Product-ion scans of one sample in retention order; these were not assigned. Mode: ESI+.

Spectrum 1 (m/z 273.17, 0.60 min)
(90.9766, 100),(204.9570, 15),(273.1668, 49)

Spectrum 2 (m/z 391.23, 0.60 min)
(80.9480, 100),(82.9450, 9),(90.9767, 12),(138.9065, 6),(196.8652, 15),(206.8940, 21),(216.9230, 5),(391.2304, 63)

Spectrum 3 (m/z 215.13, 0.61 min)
(80.9478, 14),(96.9218, 100),(98.9190, 60),(132.8894, 5)

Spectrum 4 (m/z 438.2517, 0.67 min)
(239.1066, 9),(251.1066, 6),(296.1641, 4),(312.1587, 100),(314.1744, 12),(326.1748, 6),(357.2174, 93),(402.2753, 6)

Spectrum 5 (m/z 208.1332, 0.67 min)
(79.0544, 6),(91.0542, 9),(105.0699, 41),(133.0648, 56),(151.0754, 100),(163.0753, 17),(165.0911, 4),(208.1333, 64)

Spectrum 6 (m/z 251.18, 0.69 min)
(135.0804, 10),(145.0971, 6),(163.0753, 100),(164.1071, 5),(176.1070, 4),(178.0863, 4),(181.0859, 13),(192.1018, 9),(206.0820, 5),(206.1175, 26),(206.1535, 7)

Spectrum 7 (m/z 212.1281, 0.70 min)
(109.0648, 6),(121.0648, 15),(133.0647, 4),(135.0441, 8),(137.0597, 29),(149.0598, 47),(151.0754, 11),(163.0755, 4),(167.0340, 16),(167.0704, 100),(180.1019, 16),(194.1177, 93),(212.1280, 32)

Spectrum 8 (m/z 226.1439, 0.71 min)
(105.0698, 11),(133.0646, 22),(149.0597, 4),(151.0753, 49),(163.0752, 18),(181.0858, 6),(194.1175, 11),(208.1331, 100),(226.1435, 5)

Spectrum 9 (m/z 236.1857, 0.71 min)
(84.0809, 6),(102.0913, 42),(120.1019, 4),(218.1750, 4),(236.1855, 100)

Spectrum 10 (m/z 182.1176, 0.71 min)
(91.0542, 5),(119.0491, 47),(137.0597, 16),(164.1070, 100),(182.1173, 4)

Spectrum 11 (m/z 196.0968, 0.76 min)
(133.0284, 10),(151.0390, 64),(178.0863, 100),(196.0968, 18)

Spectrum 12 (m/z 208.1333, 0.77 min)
(79.0543, 5),(91.0542, 7),(105.0699, 32),(133.0647, 29),(151.0754, 100),(163.0753, 12),(208.1332, 57)

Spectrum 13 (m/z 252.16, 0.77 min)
(85.0285, 1),(127.0390, 1),(163.0755, 3),(164.0791, 5),(164.1431, 3),(177.0718, 3),(178.0856, 1),(179.0898, 3),(192.1022, 4),(193.1054, 7),(207.0828, 9),(234.1126, 30),(234.1494, 2),(252.1596, 100)

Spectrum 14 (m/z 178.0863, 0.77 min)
(105.0335, 5),(133.0284, 11),(151.0390, 100),(172.9422, 16),(178.0861, 23)

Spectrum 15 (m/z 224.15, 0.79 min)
(84.0809, 36),(102.0913, 32),(105.0701, 2),(133.0649, 4),(151.0753, 3),(179.0340, 43),(179.0702, 54),(192.1019, 3),(206.0812, 15),(215.1411, 10),(224.1463, 100)

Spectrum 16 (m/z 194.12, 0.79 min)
(107.0491, 7),(121.0648, 73),(141.9704, 6),(149.0598, 100),(151.0755, 13),(167.0704, 18),(170.9733, 13),(194.1176, 99)

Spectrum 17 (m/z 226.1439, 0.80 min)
(105.0699, 10),(133.0647, 18),(151.0754, 46),(163.0753, 16),(181.0859, 5),(208.1332, 100),(226.1435, 5)

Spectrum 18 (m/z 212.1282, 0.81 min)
(85.0285, 6),(121.0647, 16),(127.0388, 5),(133.0646, 5),(137.0598, 9),(149.0597, 48),(151.0754, 17),(163.0755, 5),(167.0339, 10),(167.0703, 34),(180.1015, 6),(181.0859, 5),(189.0010, 9),(194.1176, 100),(212.1296, 14)

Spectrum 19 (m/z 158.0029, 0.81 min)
(78.9972, 10),(97.0076, 41),(106.9920, 50),(125.0026, 100)

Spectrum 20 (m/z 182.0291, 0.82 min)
(107.0491, 5),(116.9662, 13),(130.9819, 17),(144.9974, 13),(156.9976, 8),(159.0132, 100),(164.1072, 7)

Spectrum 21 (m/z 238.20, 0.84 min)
(87.0440, 5),(117.0909, 15),(148.0743, 5),(148.9931, 4),(149.0595, 41),(150.0632, 79),(166.0580, 5),(192.1014, 20),(193.0663, 6),(193.1052, 100),(193.1436, 6)

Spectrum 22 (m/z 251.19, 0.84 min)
(117.0909, 38),(135.0807, 11),(163.0754, 100),(170.0811, 19),(181.0860, 14),(188.0919, 20),(192.1022, 8),(206.1178, 23)

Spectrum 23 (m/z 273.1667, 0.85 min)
(83.0493, 4),(166.0498, 5),(196.9599, 14),(214.9703, 10),(228.0020, 6),(242.0175, 100),(273.1682, 27)

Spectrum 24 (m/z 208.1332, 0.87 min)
(79.0544, 6),(91.0542, 9),(105.0699, 41),(133.0648, 51),(151.0754, 100),(163.0754, 17),(208.1333, 63)

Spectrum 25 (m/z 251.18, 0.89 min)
(135.0804, 10),(163.0753, 100),(176.1070, 4),(181.0858, 13),(206.1176, 24)

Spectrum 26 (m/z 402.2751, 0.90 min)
(164.1071, 5),(194.1176, 4),(239.1067, 11),(251.1066, 6),(267.1012, 8),(312.1587, 100),(314.1742, 8),(357.2174, 40)

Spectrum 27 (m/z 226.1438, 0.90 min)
(105.0698, 10),(133.0647, 19),(151.0753, 48),(163.0753, 17),(181.0858, 5),(208.1331, 100),(226.1434, 4)

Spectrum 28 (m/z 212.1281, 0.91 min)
(121.0647, 18),(149.0598, 54),(167.0703, 18),(194.1176, 100),(212.1281, 6)

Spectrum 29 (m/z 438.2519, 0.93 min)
(239.1068, 9),(251.1060, 5),(312.1587, 100),(314.1742, 12),(357.2174, 86),(402.2747, 6)

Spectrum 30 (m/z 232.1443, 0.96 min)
(107.0491, 12),(126.1026, 87),(232.1450, 100)

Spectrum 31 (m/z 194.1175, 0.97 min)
(105.0697, 3),(107.0492, 5),(121.0648, 45),(135.0440, 26),(149.0598, 59),(151.0755, 7),(167.0703, 11),(176.1069, 4),(194.1177, 100)

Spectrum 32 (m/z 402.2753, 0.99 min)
(164.1072, 4),(194.1180, 5),(239.1068, 13),(251.1070, 6),(312.1588, 100),(314.1744, 11),(357.2177, 44)

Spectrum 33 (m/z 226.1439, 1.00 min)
(105.0698, 11),(133.0647, 21),(151.0753, 48),(163.0752, 17),(181.0857, 5),(208.1331, 100),(226.1435, 5)

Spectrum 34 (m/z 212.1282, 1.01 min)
(121.0648, 14),(133.0648, 5),(149.0598, 49),(151.0755, 14),(163.0754, 7),(167.0340, 6),(167.0705, 10),(194.1177, 100),(212.1285, 11)

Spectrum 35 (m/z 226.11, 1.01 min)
(105.0698, 10),(133.0647, 20),(151.0753, 46),(163.0752, 17),(181.0857, 5),(208.1331, 100)

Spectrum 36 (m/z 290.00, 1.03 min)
(139.0057, 8),(199.9609, 6),(216.9509, 41),(217.9711, 7),(244.0149, 22),(244.9458, 51),(245.0186, 100),(246.9611, 7),(262.9560, 47),(290.0031, 78)

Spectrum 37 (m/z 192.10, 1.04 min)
(91.0543, 3),(99.0442, 5),(101.0593, 2),(119.0493, 59),(119.9937, 25),(123.9643, 3),(147.0443, 15),(149.0598, 16),(164.1064, 3),(165.0548, 37),(166.9455, 16),(168.9802, 2),(170.1076, 3),(174.0913, 7),(174.1275, 3),(184.9562, 20),(192.1017, 100)

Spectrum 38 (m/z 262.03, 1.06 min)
(216.9683, 100)

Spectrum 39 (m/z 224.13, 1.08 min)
(84.0800, 12),(102.0914, 12),(179.0344, 31),(179.0703, 100),(192.1021, 5),(224.1285, 10)

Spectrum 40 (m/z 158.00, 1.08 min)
(78.9972, 10),(97.0076, 41),(106.9919, 51),(125.0025, 100)

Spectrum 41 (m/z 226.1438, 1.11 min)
(105.0699, 10),(133.0648, 20),(151.0755, 48),(163.0754, 17),(181.0498, 5),(181.0859, 5),(208.1007, 12),(208.1333, 100),(226.1437, 5)

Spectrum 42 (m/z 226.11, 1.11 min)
(105.0699, 9),(133.0648, 20),(151.0754, 46),(163.0754, 16),(181.0497, 5),(181.0859, 5),(208.1007, 12),(208.1332, 100)

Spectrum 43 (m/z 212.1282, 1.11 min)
(102.0914, 8),(121.0649, 14),(133.0649, 6),(149.0599, 49),(151.0755, 17),(163.0755, 7),(167.0340, 21),(167.0709, 11),(194.0814, 6),(194.1178, 100),(212.1286, 33)

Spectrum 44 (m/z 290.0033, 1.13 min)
(90.0466, 8),(216.9512, 45),(244.0149, 11),(244.9457, 68),(245.0187, 34),(246.9614, 8),(262.9563, 62),(290.0033, 100)

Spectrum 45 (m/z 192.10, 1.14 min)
(88.0217, 3),(91.0542, 5),(119.0492, 58),(119.9937, 37),(123.9640, 5),(147.0438, 16),(149.0600, 15),(165.0549, 43),(174.0915, 2),(192.1017, 100)

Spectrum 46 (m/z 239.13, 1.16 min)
(84.0809, 4),(102.0914, 8),(121.0648, 5),(149.0599, 16),(194.1177, 100)

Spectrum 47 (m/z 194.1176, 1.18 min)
(91.0543, 2),(105.0701, 2),(107.0493, 4),(121.0648, 26),(135.0441, 24),(141.9706, 2),(149.0598, 37),(151.0755, 8),(165.0913, 3),(167.0705, 6),(170.9728, 3),(176.0702, 1),(176.1069, 3),(194.1180, 100)

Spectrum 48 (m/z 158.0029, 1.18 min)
(78.9972, 10),(97.0077, 40),(106.9920, 49),(125.0026, 100)

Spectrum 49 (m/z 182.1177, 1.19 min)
(91.0543, 6),(119.0492, 48),(137.0598, 15),(164.1071, 100),(182.1171, 6)

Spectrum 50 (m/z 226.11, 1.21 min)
(105.0699, 9),(133.0648, 18),(151.0755, 44),(163.0754, 16),(181.0498, 6),(181.0860, 5),(208.0978, 30),(208.1332, 100)

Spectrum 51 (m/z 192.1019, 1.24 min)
(88.0216, 4),(119.0492, 64),(119.9936, 43),(147.0440, 21),(149.0599, 14),(165.0549, 50),(192.1018, 100)

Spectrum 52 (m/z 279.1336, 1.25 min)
(107.0491, 20),(113.1075, 11),(149.0234, 19),(156.0656, 95),(173.0923, 100),(173.1763, 21),(219.0569, 6),(261.1229, 9),(279.1348, 80)

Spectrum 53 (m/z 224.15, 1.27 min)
(84.0809, 6),(102.0912, 7),(179.0342, 66),(179.0703, 100),(192.1019, 6),(206.0812, 6),(224.1464, 17)

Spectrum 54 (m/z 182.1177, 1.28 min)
(91.0543, 5),(107.0492, 7),(119.0492, 45),(137.0598, 15),(164.1072, 100),(182.1171, 5)

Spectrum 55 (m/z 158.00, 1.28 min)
(78.9973, 10),(97.0077, 41),(106.9920, 49),(125.0026, 100)

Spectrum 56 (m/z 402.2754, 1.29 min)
(127.0386, 4),(164.1068, 5),(221.1649, 5),(223.1118, 4),(239.1067, 14),(251.1078, 5),(312.1589, 100),(314.1747, 10),(357.2174, 40)

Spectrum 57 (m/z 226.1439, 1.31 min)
(105.0699, 10),(133.0648, 18),(151.0755, 47),(163.0755, 16),(181.0863, 5),(208.0968, 7),(208.1334, 100),(226.1434, 6)

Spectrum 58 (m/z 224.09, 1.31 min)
(84.0809, 5),(102.0915, 5),(179.0342, 72),(179.0703, 100),(192.1021, 7),(206.0813, 8),(224.0918, 30)

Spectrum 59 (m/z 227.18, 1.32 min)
(100.1121, 65),(106.0734, 6),(133.0648, 5),(134.0682, 14),(151.0753, 13),(152.0788, 33),(164.0791, 14),(182.0900, 4),(209.0991, 5),(209.1361, 100),(209.1647, 22)

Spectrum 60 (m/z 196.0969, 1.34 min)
(119.0492, 4),(121.0647, 5),(133.0284, 9),(133.0647, 4),(151.0391, 74),(151.0755, 16),(164.1068, 4),(165.0549, 17),(178.0864, 100),(178.1205, 7),(196.0968, 27)

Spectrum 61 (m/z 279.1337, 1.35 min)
(107.0492, 23),(113.1074, 8),(149.0235, 23),(156.0657, 100),(157.0862, 5),(173.0922, 99),(173.1763, 19),(202.1055, 4),(219.0580, 11),(261.1227, 9),(279.1348, 80)

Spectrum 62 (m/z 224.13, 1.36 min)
(84.0809, 6),(102.0913, 5),(179.0342, 71),(179.0703, 100),(192.1019, 6),(206.0811, 9),(224.1281, 12)

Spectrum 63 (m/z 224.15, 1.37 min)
(84.0810, 5),(102.0915, 4),(179.0343, 69),(179.0704, 100),(192.1020, 6),(206.0810, 7),(224.1463, 10)

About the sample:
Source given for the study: environmental samples
Acquired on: Q Exactive
Study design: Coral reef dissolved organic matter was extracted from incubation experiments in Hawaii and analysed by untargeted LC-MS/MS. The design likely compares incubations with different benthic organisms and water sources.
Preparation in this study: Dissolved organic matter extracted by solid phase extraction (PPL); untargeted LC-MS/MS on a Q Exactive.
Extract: solid phase extraction PPL
Material: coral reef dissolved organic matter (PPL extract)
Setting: coral reef incubation experiment
Dataset: Coral reef DOM - REACTOME Hawaii 2017
